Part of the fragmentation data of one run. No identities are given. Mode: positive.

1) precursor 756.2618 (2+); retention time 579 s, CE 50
{"mz": [165.0685,187.8738,225.3188,277.0620,278.0626,279.0581,280.0636,283.0717,457.8736,581.7463],
 "RelativeIntensity": [0.31,0.33,0.30,1.00,0.38,0.94,0.62,0.52,0.32,0.34]}

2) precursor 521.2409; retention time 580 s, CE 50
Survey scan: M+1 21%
{"mz": [74.3204,243.8072,283.0699,284.7596],
 "RelativeIntensity": [0.07,0.08,1.00,0.08]}

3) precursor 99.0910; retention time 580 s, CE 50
{"mz": [91.0801,96.3593],
 "RelativeIntensity": [0.87,1.00]}

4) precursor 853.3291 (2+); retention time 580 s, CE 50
{"mz": [152.0378,239.1064,277.0615,515.1520,642.7706,1031.5590,1458.8906],
 "RelativeIntensity": [0.09,1.00,0.59,0.15,0.07,0.07,0.08]}

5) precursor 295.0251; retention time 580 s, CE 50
{"mz": [58.4144,95.4552,178.7841,295.0254],
 "RelativeIntensity": [0.08,0.08,0.08,1.00]}

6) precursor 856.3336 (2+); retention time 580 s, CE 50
{"mz": [161.7436,164.9584,239.1055,261.0879,1089.9080,1467.3728],
 "RelativeIntensity": [0.15,0.13,0.21,1.00,0.20,0.18]}

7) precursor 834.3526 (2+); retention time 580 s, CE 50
{"mz": [228.4119,239.1058,340.7264,350.5540,385.3604,423.9162,965.9852,1096.9054,1518.1617],
 "RelativeIntensity": [0.11,1.00,0.10,0.11,0.10,0.11,0.10,0.10,0.11]}

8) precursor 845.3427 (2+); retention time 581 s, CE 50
{"mz": [164.0340,184.9827,204.1272,229.7311,236.9524,239.1063,261.0876,900.4710],
 "RelativeIntensity": [0.13,0.13,0.14,0.16,0.14,1.00,0.83,0.14]}

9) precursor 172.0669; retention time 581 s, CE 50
{"mz": [60.0566,77.0274,92.8736,107.9109],
 "RelativeIntensity": [0.72,1.00,0.15,0.18]}

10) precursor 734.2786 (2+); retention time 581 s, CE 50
{"mz": [150.3755,239.1061,269.6720,269.7071,277.0539,332.8409,514.5139,515.1500,570.5910,1281.0643],
 "RelativeIntensity": [0.07,1.00,0.07,0.08,0.55,0.07,0.08,0.61,0.08,0.09]}

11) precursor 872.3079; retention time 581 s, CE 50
{"mz": [142.8833,224.1295,277.0620],
 "RelativeIntensity": [0.18,0.14,1.00]}

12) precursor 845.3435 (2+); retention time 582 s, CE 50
{"mz": [239.1066,244.8857,261.0879,488.7096],
 "RelativeIntensity": [0.86,0.25,1.00,0.34]}

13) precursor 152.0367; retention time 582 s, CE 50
{"mz": [42.0339,57.9472,70.0652,152.0377],
 "RelativeIntensity": [0.39,0.09,0.91,1.00]}

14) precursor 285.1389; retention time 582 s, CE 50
{"mz": [64.0709,239.1076,240.1083,241.1009],
 "RelativeIntensity": [0.16,0.32,0.87,1.00]}

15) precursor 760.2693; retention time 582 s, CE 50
{"mz": [239.1051,261.0894,283.0698,284.0712,406.6605],
 "RelativeIntensity": [1.00,0.19,0.73,0.20,0.20]}

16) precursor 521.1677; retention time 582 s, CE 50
{"mz": [126.8444,283.0706,465.2057,499.5659],
 "RelativeIntensity": [0.12,1.00,0.11,0.12]}

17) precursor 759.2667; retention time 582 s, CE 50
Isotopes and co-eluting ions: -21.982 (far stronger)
{"mz": [239.1057,261.0885,283.0701,520.0619],
 "RelativeIntensity": [0.12,0.13,1.00,0.05]}

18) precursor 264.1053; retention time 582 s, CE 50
{"mz": [113.0753,201.8631,246.0948],
 "RelativeIntensity": [0.26,0.21,1.00]}

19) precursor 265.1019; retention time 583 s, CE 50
{"mz": [83.8867,105.2399,114.0722,247.0916],
 "RelativeIntensity": [0.04,0.04,0.16,1.00]}

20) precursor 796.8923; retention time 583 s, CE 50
{"mz": [84.0449,148.9102,411.9859,783.9260],
 "RelativeIntensity": [1.00,0.94,0.93,1.00]}

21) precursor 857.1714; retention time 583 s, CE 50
{"mz": [102.6604,261.0888,334.4372,358.9662],
 "RelativeIntensity": [0.23,1.00,0.26,0.23]}

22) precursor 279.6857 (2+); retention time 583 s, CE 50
{"mz": [60.0808,67.7441,70.0653,84.0808,206.1516,279.6862,533.2321],
 "RelativeIntensity": [0.11,0.12,0.15,0.27,0.47,1.00,0.14]}

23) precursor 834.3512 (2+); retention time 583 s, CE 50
{"mz": [239.1059,240.1094,241.1062,383.2055,384.5776,410.3573,618.7051,660.5110],
 "RelativeIntensity": [1.00,0.11,0.10,0.10,0.09,0.10,0.11,0.11]}

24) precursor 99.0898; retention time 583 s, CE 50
{"mz": [42.0299,45.5076,49.2773,60.7273,73.4134,88.6914,99.0920],
 "RelativeIntensity": [0.87,1.00,0.77,0.88,0.81,0.89,0.90]}

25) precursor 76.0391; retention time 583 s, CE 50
{"mz": [46.8262,76.0395],
 "RelativeIntensity": [0.68,1.00]}

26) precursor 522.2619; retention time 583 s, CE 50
{"mz": [56.5310,89.7680,147.5535,174.9822,198.5877,198.9919,240.4270,243.2661],
 "RelativeIntensity": [0.79,0.91,0.95,1.00,0.89,0.86,0.96,0.83]}

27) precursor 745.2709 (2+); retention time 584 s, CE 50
{"mz": [196.4758,261.0883,277.0634,473.8489,489.3644,1179.6196,1315.2416],
 "RelativeIntensity": [0.20,1.00,0.21,0.18,0.17,0.20,0.22]}

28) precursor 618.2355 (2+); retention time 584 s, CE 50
{"mz": [146.7249,201.6634,261.0893,325.5002,339.8987,368.0990,580.1115,808.9306],
 "RelativeIntensity": [0.43,0.45,1.00,0.48,0.41,0.53,0.64,0.54]}

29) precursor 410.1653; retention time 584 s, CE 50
{"mz": [50.9040,66.9779,101.0037,185.8716,239.1063,369.1546],
 "RelativeIntensity": [0.20,0.20,0.18,0.22,1.00,0.18]}

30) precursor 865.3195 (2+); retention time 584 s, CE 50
{"mz": [261.0875,262.0915,263.0872,277.0618,490.5884,499.1946,946.2822,1451.8861,1461.5912,1602.7195],
 "RelativeIntensity": [1.00,0.11,0.09,0.42,0.07,0.08,0.07,0.07,0.08,0.07]}

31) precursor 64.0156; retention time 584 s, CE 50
{"mz": [45.7643,50.4896,54.1529],
 "RelativeIntensity": [0.79,0.85,1.00]}

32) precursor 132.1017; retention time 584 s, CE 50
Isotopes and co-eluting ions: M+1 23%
{"mz": [40.9105,41.0386,41.9471,44.0495,69.0699,86.0602,86.0964,90.0547,125.1189],
 "RelativeIntensity": [0.03,0.05,0.03,0.11,0.06,0.05,1.00,0.09,0.04]}

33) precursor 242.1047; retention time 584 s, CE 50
{"mz": [62.0241,70.0653,88.0754,99.0920,131.1178,132.1222],
 "RelativeIntensity": [0.34,0.62,0.48,0.35,1.00,0.39]}

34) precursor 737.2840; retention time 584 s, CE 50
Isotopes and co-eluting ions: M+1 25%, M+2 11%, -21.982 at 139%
{"mz": [157.1334,261.0878],
 "RelativeIntensity": [0.03,1.00]}

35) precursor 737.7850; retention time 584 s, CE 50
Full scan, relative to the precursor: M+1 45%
{"mz": [157.1335,261.0879,262.0907],
 "RelativeIntensity": [0.04,1.00,0.06]}

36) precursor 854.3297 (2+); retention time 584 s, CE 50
{"mz": [194.2999,202.5539,239.1063,240.1086,277.0605,279.0628,291.9055,498.1493,515.1517,557.1606,616.1710,909.0552],
 "RelativeIntensity": [0.06,0.06,1.00,0.19,0.44,0.06,0.06,0.12,0.13,0.09,0.07,0.06]}

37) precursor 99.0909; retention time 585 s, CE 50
{"mz": [59.4445,74.6066],
 "RelativeIntensity": [1.00,0.93]}

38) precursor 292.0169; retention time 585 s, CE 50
{"mz": [57.0686,94.8757,248.0010,262.0073],
 "RelativeIntensity": [0.43,0.43,0.42,1.00]}

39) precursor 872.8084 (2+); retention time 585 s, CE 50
{"mz": [277.0618,573.1687,947.2576,1361.4489],
 "RelativeIntensity": [1.00,0.11,0.11,0.13]}

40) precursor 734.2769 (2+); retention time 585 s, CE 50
{"mz": [162.4948,239.1062,277.0526,295.0638,457.2286,481.4557,515.1522,808.6370,1084.3197],
 "RelativeIntensity": [0.08,1.00,0.65,0.09,0.06,0.06,0.71,0.06,0.06]}

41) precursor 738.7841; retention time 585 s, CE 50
{"mz": [84.0807,100.0753,157.1333,158.1371,261.0878,262.0908,263.0847,302.1137],
 "RelativeIntensity": [0.02,0.01,0.05,0.01,1.00,0.36,0.12,0.01]}

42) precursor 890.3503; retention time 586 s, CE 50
{"mz": [96.0552,123.9240,223.9896,714.0550],
 "RelativeIntensity": [0.99,0.90,1.00,0.98]}

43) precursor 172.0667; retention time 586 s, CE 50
{"mz": [67.0543,77.0273,91.0019,109.1013],
 "RelativeIntensity": [0.46,1.00,0.34,0.32]}

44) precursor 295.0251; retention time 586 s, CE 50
{"mz": [63.1310,69.8962,85.0677,295.0255],
 "RelativeIntensity": [0.07,0.08,0.10,1.00]}

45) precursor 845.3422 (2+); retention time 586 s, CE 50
{"mz": [151.6189,193.4967,239.1058,261.0881,596.3810,960.6255,1423.1908,1469.7325],
 "RelativeIntensity": [0.14,0.16,1.00,0.54,0.13,0.17,0.14,0.15]}

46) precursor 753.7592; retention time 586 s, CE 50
{"mz": [277.0612,278.0662,295.0649,426.3998,515.1525,516.1533,707.9659],
 "RelativeIntensity": [1.00,0.08,0.03,0.02,0.11,0.02,0.02]}

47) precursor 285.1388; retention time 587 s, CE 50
{"mz": [50.0397,77.0316,131.1171,239.1058,240.1085,241.1027],
 "RelativeIntensity": [0.14,0.14,0.19,0.37,1.00,0.91]}

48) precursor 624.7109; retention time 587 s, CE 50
{"mz": [125.0100,202.1597,364.1665,510.1434],
 "RelativeIntensity": [0.85,0.89,1.00,0.97]}

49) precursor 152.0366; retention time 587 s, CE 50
{"mz": [42.0338,63.0251,70.0650,87.0652,152.0373],
 "RelativeIntensity": [0.22,0.12,1.00,0.10,0.69]}

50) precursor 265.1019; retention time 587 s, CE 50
{"mz": [83.9501,114.0725,247.0629,247.0920],
 "RelativeIntensity": [0.04,0.14,0.09,1.00]}

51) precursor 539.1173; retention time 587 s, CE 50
{"mz": [128.0947,299.0063,301.0185,539.1174],
 "RelativeIntensity": [0.09,0.11,1.00,0.16]}

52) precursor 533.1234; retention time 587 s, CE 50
{"mz": [295.0241,296.0237,297.0217,298.0215,326.7813,339.0512,520.7040],
 "RelativeIntensity": [0.05,0.55,0.41,1.00,0.04,0.05,0.04]}

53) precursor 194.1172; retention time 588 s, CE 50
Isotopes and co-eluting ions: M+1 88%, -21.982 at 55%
{"mz": [58.0652,107.0495,135.0440,194.1180],
 "RelativeIntensity": [0.35,0.20,1.00,0.48]}

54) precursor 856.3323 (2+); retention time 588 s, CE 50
{"mz": [155.9310,261.0882,378.4926,531.3723],
 "RelativeIntensity": [0.41,1.00,0.37,0.36]}

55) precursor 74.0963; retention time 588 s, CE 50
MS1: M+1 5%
{"mz": [46.0651,74.0964],
 "RelativeIntensity": [0.13,1.00]}

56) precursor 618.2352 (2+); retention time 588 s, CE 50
{"mz": [211.7145,228.4264,261.0880,339.3128,470.3917,500.1507,671.5562,806.3793,1085.5098],
 "RelativeIntensity": [0.47,0.68,1.00,0.43,0.50,0.46,0.56,0.45,0.51]}

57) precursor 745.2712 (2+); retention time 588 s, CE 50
{"mz": [228.4194,261.0885,487.5719,1444.7590],
 "RelativeIntensity": [0.55,1.00,0.48,0.44]}

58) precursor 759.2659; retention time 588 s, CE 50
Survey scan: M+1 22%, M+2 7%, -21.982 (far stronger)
{"mz": [100.9677,239.1060,261.0881,283.0696],
 "RelativeIntensity": [0.01,0.01,0.09,1.00]}

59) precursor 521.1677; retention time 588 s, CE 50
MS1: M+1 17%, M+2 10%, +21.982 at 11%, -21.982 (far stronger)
{"mz": [104.9972,261.0881,283.0392,283.0698],
 "RelativeIntensity": [0.03,0.05,0.02,1.00]}

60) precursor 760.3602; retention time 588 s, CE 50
{"mz": [96.1314,207.8022,239.1053,261.0877,283.0695,284.0725,409.7572],
 "RelativeIntensity": [0.05,0.05,0.08,0.08,1.00,0.48,0.05]}

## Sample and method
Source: Homo sapiens (uninfected)
Mass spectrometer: Thermo Orbitrap Exploris 240
Run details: health: uninfected; material: red blood cells; treatment: vehicle (DMSO); time: 8 h; chromatography: HILIC; Atlantis Premier BEH Z-HILIC (100 x 2.1mm, 1.7um)
Project: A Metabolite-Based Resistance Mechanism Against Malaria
